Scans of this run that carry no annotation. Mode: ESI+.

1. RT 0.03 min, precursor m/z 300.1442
102.058:6 106.005:8 194.053:6 223.016:14 229.025:9 237.170:5 240.249:4 254.819:4 282.352:55 283.112:100

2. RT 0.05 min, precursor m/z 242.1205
154.174:28 163.961:20 182.080:100 195.799:12 201.003:30 213.158:7 214.217:27 223.147:10 224.210:53 225.053:89

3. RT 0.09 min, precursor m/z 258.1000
98.943:89 131.107:10 138.090:14 161.121:9 179.028:11 182.214:10 197.119:12 216.916:21 230.122:16 241.188:100

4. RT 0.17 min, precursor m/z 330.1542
145.126:13 186.183:21 187.011:11 207.089:100 258.188:15 271.114:16 272.139:10 295.110:10 312.158:14 313.099:24

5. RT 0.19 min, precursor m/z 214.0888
111.034:9 123.115:16 139.125:12 141.827:24 154.132:12 157.093:13 158.026:13 172.134:10 196.158:52 197.147:100

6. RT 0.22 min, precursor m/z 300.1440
168.128:13 175.039:10 238.958:9 254.243:11 258.178:7 264.168:6 265.234:9 278.106:15 282.132:100 283.171:68

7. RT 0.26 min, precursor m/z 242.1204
123.119:16 169.021:16 182.118:54 183.151:33 195.134:29 197.174:13 200.048:31 213.203:13 224.131:100 225.262:26

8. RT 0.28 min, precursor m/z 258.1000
99.011:100 114.004:11 156.130:11 173.121:9 182.102:14 214.254:11 216.924:42 230.113:10 240.120:61 241.082:55

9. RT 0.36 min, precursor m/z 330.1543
145.036:16 186.006:47 187.058:17 198.101:10 207.056:100 255.176:10 271.009:16 272.152:24 312.138:20 313.087:53

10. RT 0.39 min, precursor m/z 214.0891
138.103:22 138.979:24 154.133:32 155.085:48 168.164:31 172.030:49 186.017:30 194.063:22 196.073:100 197.252:40

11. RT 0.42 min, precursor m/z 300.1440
137.977:7 165.217:7 168.082:12 202.167:5 209.109:12 240.733:12 242.181:6 264.996:29 282.111:62 283.081:100

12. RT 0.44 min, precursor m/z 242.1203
142.170:14 153.197:23 182.007:39 183.195:19 197.120:15 200.023:20 200.950:15 206.123:13 224.025:100 225.184:42

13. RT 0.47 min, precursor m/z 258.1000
99.051:67 185.868:15 197.054:20 199.137:17 216.122:14 222.091:14 223.134:21 230.220:24 240.253:57 241.216:100

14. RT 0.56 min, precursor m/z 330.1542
144.953:8 186.087:22 207.158:100 213.053:7 253.079:7 258.101:10 266.750:10 272.149:10 312.374:8 313.141:28

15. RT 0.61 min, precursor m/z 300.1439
126.066:6 153.091:6 168.042:14 182.088:8 240.212:16 241.065:6 242.969:7 254.217:8 282.083:43 283.147:100

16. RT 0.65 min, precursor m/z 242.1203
95.112:14 112.115:10 129.952:11 166.098:14 169.034:10 182.204:48 183.154:12 205.234:12 206.182:23 224.094:100

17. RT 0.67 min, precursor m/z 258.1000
98.967:51 182.169:9 200.044:10 211.102:13 214.765:9 216.172:17 223.062:21 239.214:10 240.161:36 241.139:100

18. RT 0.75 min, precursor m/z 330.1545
124.028:7 145.003:17 165.025:8 186.115:32 207.229:100 245.018:7 258.273:6 272.169:13 312.379:19 313.240:36

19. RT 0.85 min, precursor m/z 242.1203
154.062:11 182.164:64 182.971:23 185.225:10 196.175:16 200.854:13 207.078:14 224.142:100 225.225:60 242.120:28

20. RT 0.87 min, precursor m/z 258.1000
99.021:92 111.018:8 168.193:12 186.010:10 216.859:34 223.200:18 230.162:8 239.155:16 240.141:52 241.212:100

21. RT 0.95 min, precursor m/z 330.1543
165.143:9 185.932:47 207.067:100 253.100:7 258.074:12 267.095:8 270.148:11 272.158:14 312.159:30 313.085:34

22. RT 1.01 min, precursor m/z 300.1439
105.958:7 180.945:8 212.009:14 222.119:8 237.144:12 240.998:12 242.213:8 254.215:9 282.214:57 283.215:100

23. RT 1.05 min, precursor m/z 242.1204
96.079:33 124.096:19 132.136:21 156.933:32 181.975:69 200.925:49 205.156:24 224.216:100 225.105:93 228.123:24

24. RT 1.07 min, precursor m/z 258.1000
99.003:36 101.073:5 182.113:6 186.120:5 190.172:5 216.935:10 222.032:5 240.148:26 241.244:100 242.153:6

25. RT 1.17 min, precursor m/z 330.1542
142.011:5 145.132:13 186.051:38 207.082:100 254.261:15 270.145:12 271.261:14 295.212:6 312.343:37 313.230:27

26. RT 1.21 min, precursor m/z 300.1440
215.021:9 224.840:14 241.048:14 242.173:13 254.308:15 258.222:10 280.168:13 282.216:84 283.140:100 284.097:8

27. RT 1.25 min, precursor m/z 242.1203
100.049:9 154.104:6 164.937:12 182.076:42 183.032:20 196.093:21 197.910:15 200.937:55 224.274:100 225.246:38

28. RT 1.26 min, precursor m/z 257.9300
98.959:25 125.048:18 184.018:20 199.097:28 211.121:27 215.205:30 216.773:44 229.100:17 240.187:59 241.099:100

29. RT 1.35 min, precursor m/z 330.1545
185.981:19 198.119:6 207.073:100 249.169:7 266.836:7 271.268:8 272.246:13 273.084:6 312.071:29 313.198:24

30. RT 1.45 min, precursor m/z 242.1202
130.041:11 137.015:12 182.030:27 195.986:16 200.956:17 205.094:35 206.213:14 214.191:19 224.164:100 225.188:72

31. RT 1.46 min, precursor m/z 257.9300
96.864:22 99.004:18 183.186:45 194.169:14 200.230:36 217.036:34 230.187:18 238.165:15 239.279:56 241.140:100

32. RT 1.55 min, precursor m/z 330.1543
185.977:30 206.987:100 245.065:10 258.067:8 270.087:10 272.211:12 284.250:10 288.999:7 312.364:18 313.141:24

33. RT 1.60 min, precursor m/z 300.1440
122.986:20 126.004:10 232.103:9 240.251:14 241.037:29 258.147:9 259.040:10 272.225:10 282.152:75 282.992:100

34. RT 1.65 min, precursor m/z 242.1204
90.986:12 99.022:11 126.152:8 181.862:35 196.189:10 200.062:28 200.990:10 203.963:9 224.069:100 225.135:46

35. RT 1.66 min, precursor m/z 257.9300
98.910:17 120.947:13 163.936:10 211.108:12 212.102:16 216.951:12 223.210:11 239.150:27 240.206:63 241.147:100

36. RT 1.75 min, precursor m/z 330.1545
145.067:13 186.023:36 206.976:100 258.270:13 271.229:9 272.162:15 284.256:8 302.082:6 312.362:17 313.227:32

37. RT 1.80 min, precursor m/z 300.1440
163.163:21 214.950:10 222.222:11 239.062:26 240.061:16 240.945:21 264.276:28 272.096:9 282.057:80 283.045:100

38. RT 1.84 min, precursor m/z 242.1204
94.065:13 122.084:19 157.073:15 182.141:31 193.230:7 200.009:21 200.817:28 207.137:11 224.073:100 225.142:15

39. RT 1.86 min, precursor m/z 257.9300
98.954:10 110.985:9 175.105:8 187.920:6 195.022:18 215.161:11 216.871:12 222.984:8 240.208:56 241.102:100

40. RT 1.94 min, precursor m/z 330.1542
145.090:14 180.026:12 186.147:32 207.110:100 252.134:9 255.196:8 258.228:8 267.093:9 272.182:17 313.234:30

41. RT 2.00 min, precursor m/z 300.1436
184.200:11 193.045:11 206.999:11 212.061:15 227.956:10 241.045:30 243.211:11 258.047:14 282.173:100 283.033:72

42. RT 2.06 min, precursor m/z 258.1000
99.032:40 155.174:7 159.938:10 212.009:11 216.183:18 217.174:16 223.251:24 240.018:33 241.189:100 242.078:8

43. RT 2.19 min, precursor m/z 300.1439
168.138:19 212.053:23 215.875:14 227.112:26 247.165:28 258.243:15 265.024:30 272.139:22 282.186:100 283.018:94

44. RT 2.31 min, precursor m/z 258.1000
98.965:25 168.160:13 198.126:26 211.206:6 216.088:6 222.160:7 223.220:12 230.168:9 240.092:57 241.205:100

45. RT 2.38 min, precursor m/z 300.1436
165.172:10 171.090:9 175.189:10 202.250:9 254.277:8 257.188:25 258.206:20 265.277:11 282.269:58 283.277:100

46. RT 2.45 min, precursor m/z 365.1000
185.067:8 203.101:11 267.287:10 305.224:15 307.264:24 319.063:11 329.173:14 347.202:100 348.092:9 365.102:28

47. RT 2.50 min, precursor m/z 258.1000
88.104:9 164.898:17 182.150:10 198.024:11 198.770:8 212.153:17 223.068:23 230.234:11 239.972:60 241.132:100

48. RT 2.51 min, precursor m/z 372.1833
115.094:1 121.068:1 186.058:3 187.151:1 260.878:1 312.836:2 329.838:5 330.846:5 347.848:2 372.182:100

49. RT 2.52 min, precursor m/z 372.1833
128.979:18 222.114:24 241.976:22 287.107:27 313.111:33 329.955:51 337.181:22 354.261:73 355.242:100 356.937:28

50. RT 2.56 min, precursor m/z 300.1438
169.081:6 198.117:4 230.828:5 241.849:8 251.867:5 254.190:7 258.118:8 265.212:5 282.046:51 283.050:100

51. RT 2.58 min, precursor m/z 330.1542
186.089:30 187.220:4 207.193:100 245.084:12 258.302:5 267.005:7 268.207:7 272.116:13 312.217:16 313.090:18

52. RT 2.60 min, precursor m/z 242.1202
111.058:14 142.075:9 169.164:14 182.066:100 183.116:17 186.090:11 200.060:10 200.976:30 224.206:62 224.985:72

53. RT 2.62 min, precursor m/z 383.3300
157.004:18 196.988:13 247.028:16 253.104:15 284.820:22 295.210:13 301.119:30 322.895:29 365.193:100 366.246:18

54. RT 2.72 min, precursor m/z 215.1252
127.106:13 129.021:20 139.062:17 152.927:12 158.055:13 170.843:13 173.222:87 175.107:12 183.111:54 197.185:100

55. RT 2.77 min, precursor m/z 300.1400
99.998:10 149.978:12 152.128:14 164.199:15 165.010:26 218.022:13 237.131:14 264.923:24 282.249:72 283.148:100

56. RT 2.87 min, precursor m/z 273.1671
125.162:28 128.919:27 147.156:15 149.030:17 158.979:17 215.087:17 227.114:15 229.284:15 231.167:22 255.113:100

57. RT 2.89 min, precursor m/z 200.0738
81.037:6 88.019:8 102.138:28 120.844:8 128.142:14 140.056:12 141.116:6 166.937:10 181.953:100 183.176:66

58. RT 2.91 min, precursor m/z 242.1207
138.103:8 165.204:13 182.083:46 183.138:9 199.955:13 201.034:9 210.190:9 213.859:13 224.121:100 225.085:34

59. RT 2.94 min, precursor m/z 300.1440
138.098:7 167.961:17 195.174:7 203.148:9 214.874:7 240.148:17 254.250:28 265.212:12 282.029:39 283.027:100

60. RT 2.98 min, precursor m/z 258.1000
99.104:25 125.161:8 167.979:9 176.198:9 186.130:21 214.139:19 222.170:13 229.842:24 240.142:21 241.203:100

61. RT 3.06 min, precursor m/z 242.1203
155.154:23 167.106:20 180.820:18 182.014:100 196.023:36 197.218:40 200.069:20 207.228:25 224.260:93 225.164:16

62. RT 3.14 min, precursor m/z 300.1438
109.069:7 168.097:23 227.271:16 239.152:12 239.946:20 241.052:17 242.190:7 266.200:7 282.157:89 283.102:100

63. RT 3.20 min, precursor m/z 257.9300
98.952:23 136.985:12 186.090:12 197.971:11 216.860:30 223.199:11 230.206:15 239.098:17 240.148:53 241.182:100

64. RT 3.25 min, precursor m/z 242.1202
81.100:14 154.009:19 168.196:12 182.150:23 199.202:14 200.038:38 201.019:15 224.099:100 225.122:50 226.081:45

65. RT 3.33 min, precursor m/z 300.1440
106.024:11 164.918:14 202.064:12 222.061:9 227.148:12 239.968:20 255.161:9 258.256:11 282.104:64 283.063:100

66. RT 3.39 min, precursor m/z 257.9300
136.057:14 197.085:15 199.162:14 213.084:15 216.807:17 221.134:16 223.096:21 239.103:46 240.184:100 240.932:32

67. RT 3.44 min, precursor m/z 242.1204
123.050:24 139.062:14 168.156:38 182.108:41 186.037:62 196.099:17 200.079:34 200.962:17 224.100:100 225.140:53

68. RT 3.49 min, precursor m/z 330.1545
145.116:13 165.042:8 186.219:21 207.111:100 272.293:8 294.174:8 295.150:12 296.334:7 312.256:17 313.341:20

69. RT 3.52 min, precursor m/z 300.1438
127.968:8 132.099:8 137.089:8 164.955:15 168.015:16 213.049:9 225.172:10 236.292:12 282.174:89 283.121:100

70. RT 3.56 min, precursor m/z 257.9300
99.105:10 198.100:11 201.169:11 213.084:10 216.829:35 226.120:10 234.872:20 239.211:19 240.214:61 241.087:100

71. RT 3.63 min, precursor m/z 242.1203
81.064:19 122.054:11 180.180:9 182.155:23 183.177:10 184.156:18 196.169:23 206.223:39 224.097:100 225.216:39

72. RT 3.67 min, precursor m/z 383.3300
163.122:9 211.111:4 225.140:5 247.169:7 253.271:4 284.881:32 323.078:15 325.231:5 365.035:100 366.026:8

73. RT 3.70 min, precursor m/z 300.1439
208.134:9 239.115:23 240.111:28 240.974:18 258.761:19 265.211:13 269.169:9 282.117:65 283.095:100 284.885:12

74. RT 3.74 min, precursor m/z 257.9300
153.049:18 157.133:19 198.152:50 210.869:18 216.929:44 226.224:22 230.738:16 239.101:42 240.217:100 241.231:87

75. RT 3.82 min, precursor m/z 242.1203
108.991:36 130.058:44 180.987:21 182.041:100 184.185:21 196.111:69 200.248:46 206.084:30 224.234:84 225.133:82

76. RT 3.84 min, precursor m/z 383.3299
157.104:8 163.155:8 177.167:6 271.186:8 284.874:39 322.994:9 347.280:8 355.435:7 365.178:100 366.409:10

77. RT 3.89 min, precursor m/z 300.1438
106.139:11 111.000:13 169.186:10 193.953:8 240.045:25 240.859:21 258.123:19 259.058:12 282.096:78 283.188:100

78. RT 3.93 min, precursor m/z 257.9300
98.982:32 108.065:11 137.020:31 138.054:17 186.159:9 215.024:12 226.239:14 238.986:9 240.188:49 241.180:100

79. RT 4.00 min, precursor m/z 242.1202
84.059:12 115.140:9 144.895:8 181.141:17 182.165:49 186.068:14 201.223:8 206.103:7 224.233:100 225.242:29

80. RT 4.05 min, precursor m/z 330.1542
145.100:14 186.047:24 207.022:100 245.027:8 268.255:22 269.303:20 272.140:19 294.809:8 312.108:19 313.120:28

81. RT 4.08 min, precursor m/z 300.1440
109.124:14 167.983:34 206.174:12 241.181:11 251.278:12 254.181:25 264.303:19 282.184:76 283.161:100 284.091:10

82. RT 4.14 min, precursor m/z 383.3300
157.189:10 247.286:11 253.239:8 271.250:7 284.846:21 295.206:8 321.066:5 323.083:8 365.122:100 366.066:13

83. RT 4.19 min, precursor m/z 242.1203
130.029:21 131.932:23 166.089:25 179.009:17 182.151:77 184.209:21 185.205:16 194.055:24 224.206:100 225.122:49

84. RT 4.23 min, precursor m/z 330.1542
185.953:31 206.201:5 207.163:100 268.267:21 269.230:24 271.130:5 272.167:10 284.217:5 295.121:7 313.156:23

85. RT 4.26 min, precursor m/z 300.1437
187.945:10 190.160:11 214.919:11 239.952:20 242.260:13 243.257:11 254.075:13 265.105:15 282.247:87 283.107:100

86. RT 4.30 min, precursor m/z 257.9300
186.158:10 195.089:8 206.263:12 216.010:14 216.892:13 225.166:27 234.876:12 239.209:21 240.136:92 241.105:100

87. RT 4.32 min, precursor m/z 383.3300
123.021:5 157.066:5 163.196:7 253.146:7 284.988:24 295.352:5 323.010:17 325.060:5 365.086:100 366.261:10

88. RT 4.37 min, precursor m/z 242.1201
127.992:6 160.035:7 165.124:10 182.043:31 198.239:6 200.102:14 206.068:29 207.086:7 224.234:100 225.202:58

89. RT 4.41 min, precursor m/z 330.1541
185.919:18 207.113:100 255.274:9 268.262:39 269.244:17 271.996:15 288.789:7 295.258:11 312.364:41 313.254:35

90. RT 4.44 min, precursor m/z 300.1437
168.033:13 223.257:11 240.210:26 241.178:13 255.252:14 258.044:12 264.023:12 280.255:9 282.289:83 283.165:100

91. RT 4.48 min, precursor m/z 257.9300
99.022:11 149.103:15 184.195:8 198.113:16 216.847:20 221.136:10 223.194:38 239.104:9 240.271:36 241.059:100

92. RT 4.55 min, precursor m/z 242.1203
88.094:16 105.961:21 182.058:41 183.072:18 198.060:14 199.921:16 206.171:16 214.098:15 224.079:100 225.123:41

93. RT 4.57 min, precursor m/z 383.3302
156.977:8 239.129:7 247.246:7 253.126:7 284.868:21 309.210:7 323.064:11 337.229:6 365.119:100 366.122:12

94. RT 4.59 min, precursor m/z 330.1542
145.085:8 186.051:15 207.124:100 245.049:10 268.239:44 269.333:12 288.066:7 295.267:13 312.188:25 313.254:27

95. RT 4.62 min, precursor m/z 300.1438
100.068:12 115.077:8 168.070:6 195.066:9 241.055:14 244.072:14 264.232:13 282.226:100 283.161:74 283.792:9

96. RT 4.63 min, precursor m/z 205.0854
104.071:9 105.074:8 164.920:5 178.962:7 183.127:6 205.086:100

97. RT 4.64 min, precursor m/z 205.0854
104.138:10 123.092:3 127.007:6 145.083:20 148.965:100 163.023:7 163.820:4 177.091:8 187.078:23 188.128:3

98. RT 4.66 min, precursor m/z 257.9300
76.003:18 104.105:17 139.979:22 168.046:16 198.246:22 216.759:22 222.128:21 239.145:22 240.076:100 241.096:81

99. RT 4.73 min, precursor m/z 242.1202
181.917:28 183.017:28 183.958:8 195.948:7 200.127:9 200.914:6 207.138:11 214.147:8 224.092:100 225.069:23

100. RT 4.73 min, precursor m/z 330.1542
124.087:1 145.104:7 165.113:1 186.058:12 207.123:1 258.097:1 268.263:2 269.267:1 298.046:1 330.155:100

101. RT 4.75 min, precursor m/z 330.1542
186.081:29 201.084:6 207.246:100 268.295:70 272.272:14 294.023:5 295.226:13 298.161:25 312.208:28 313.265:26

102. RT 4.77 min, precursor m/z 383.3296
157.158:10 163.186:7 219.191:5 239.168:6 253.279:8 284.898:21 322.806:11 339.289:5 365.204:100 366.150:8

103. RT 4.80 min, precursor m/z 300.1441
129.020:8 163.087:8 164.101:7 167.951:10 254.136:11 268.134:7 272.194:11 282.273:93 283.192:100 284.937:6

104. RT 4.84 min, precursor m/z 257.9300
109.150:11 161.115:11 197.173:15 198.089:16 212.226:16 216.109:15 216.935:11 222.129:18 240.128:36 241.128:100

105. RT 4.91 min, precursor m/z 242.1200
110.091:12 169.166:13 172.004:30 181.028:14 182.166:60 195.980:42 200.078:12 201.110:30 224.097:100 225.106:48

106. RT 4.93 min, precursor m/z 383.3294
163.034:9 247.269:7 251.212:6 253.103:5 257.166:8 284.917:19 323.069:12 325.087:8 365.109:100 366.032:15

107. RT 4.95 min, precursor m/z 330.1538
145.071:14 186.083:21 207.103:100 268.179:54 269.303:36 272.126:14 298.044:10 311.285:7 312.192:16 313.160:32

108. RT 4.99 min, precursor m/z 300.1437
145.180:10 164.935:13 226.119:12 240.984:25 254.221:14 258.114:13 265.239:16 282.093:64 283.122:100 284.026:17

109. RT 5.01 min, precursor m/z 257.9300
198.106:17 199.202:30 212.050:26 213.123:16 216.761:31 219.250:10 222.951:19 239.212:40 240.264:40 241.072:100

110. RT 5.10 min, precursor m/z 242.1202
106.046:10 112.105:14 125.036:10 135.021:13 182.087:25 188.914:10 201.039:24 207.116:13 224.131:100 225.144:54

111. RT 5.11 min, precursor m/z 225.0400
105.033:4 124.087:3 125.071:4 164.930:4 165.055:9 166.957:39 179.107:4 207.150:3 209.029:100 211.008:16

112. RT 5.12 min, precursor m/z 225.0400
111.013:3 161.042:3 165.043:5 179.212:9 183.199:5 189.123:4 207.098:43 208.039:7 209.041:100 210.950:19

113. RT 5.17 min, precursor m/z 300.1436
167.999:19 188.041:18 195.104:15 211.977:14 240.116:18 241.264:26 242.124:19 282.119:73 283.124:100 284.088:48

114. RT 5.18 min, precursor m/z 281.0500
151.047:21 206.053:20 207.068:58 221.149:15 223.109:14 235.195:22 237.070:11 239.195:12 245.215:22 263.119:100

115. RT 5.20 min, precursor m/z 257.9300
138.111:12 198.176:27 199.988:10 208.823:10 212.235:17 221.968:11 230.030:39 239.225:37 240.155:49 241.117:100

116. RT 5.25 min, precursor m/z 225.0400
165.055:4 166.957:18 208.033:3 209.029:100 211.008:17

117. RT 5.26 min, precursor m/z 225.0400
165.093:3 207.043:19 208.267:9 209.048:100 209.796:5 211.108:11

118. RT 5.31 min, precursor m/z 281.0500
96.995:8 146.998:7 151.018:11 165.057:11 206.003:16 207.084:50 221.025:18 235.247:13 245.206:28 263.136:100

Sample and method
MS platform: LTQ Velos ETD
Run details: method: lipidomics LC-MS/MS positive mode; run type: blank
Dataset: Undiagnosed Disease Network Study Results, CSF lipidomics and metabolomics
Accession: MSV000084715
